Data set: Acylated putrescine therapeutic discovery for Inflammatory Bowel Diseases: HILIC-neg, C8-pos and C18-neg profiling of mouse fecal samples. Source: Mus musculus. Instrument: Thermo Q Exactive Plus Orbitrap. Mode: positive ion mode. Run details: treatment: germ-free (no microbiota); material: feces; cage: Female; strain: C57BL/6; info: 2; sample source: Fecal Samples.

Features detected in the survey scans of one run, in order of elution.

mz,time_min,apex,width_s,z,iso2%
718.982,4.91,6.9e5,6,-,-
369.383,4.92,8.6e5,4,-,-
280.263,4.92,7.7e5,4,-,-
652.973,4.92,3.2e5,6,-,-
266.172,4.92,3.6e5,4,-,-
421.335,4.93,1.1e6,5,-,-
719.484,4.93,6.1e5,6,2,-
774.602,4.93,5.6e5,3,-,-
575.211,4.93,5.1e5,4,-,-
359.315,4.93,3.7e5,7,-,-
864.579,4.93,3.5e5,3,-,-
748.588,4.94,1.2e6,4,1,-
242.211,4.94,5.2e5,22,-,-
395.355,4.94,3.1e5,3,-,-
399.310,4.94,1.9e6,10,-,-
740.995,4.94,1.4e6,3,-,-
507.223,4.94,1.3e6,6,-,-
416.317,4.94,8.7e5,7,-,-
521.239,4.94,8.0e5,6,-,-
392.313,4.94,7.6e5,7,-,-
699.534,4.94,6.1e5,1,-,-
374.362,4.94,6.0e5,3,-,-
742.537,4.94,4.7e5,5,-,-
334.294,4.94,3.9e5,1,-,-
445.253,4.95,1.6e6,7,1,-
317.268,4.95,1.4e6,3,-,-
380.274,4.95,1.1e6,5,-,-
384.346,4.95,6.0e5,4,-,-
810.502,4.95,3.0e5,2,-,-
369.300,4.95,5.9e5,4,-,-
225.184,4.95,3.4e5,2,-,-
717.546,4.96,1.5e6,5,1,-
299.257,4.96,1.5e6,3,-,-
453.252,4.96,1.4e6,6,-,-
319.262,4.96,9.3e5,5,-,-
229.143,4.96,7.4e5,4,-,-
311.237,4.96,7.1e5,4,-,-
299.221,4.96,6.9e5,5,-,-
795.518,4.96,6.7e5,3,-,-
241.179,4.96,6.6e5,4,-,-
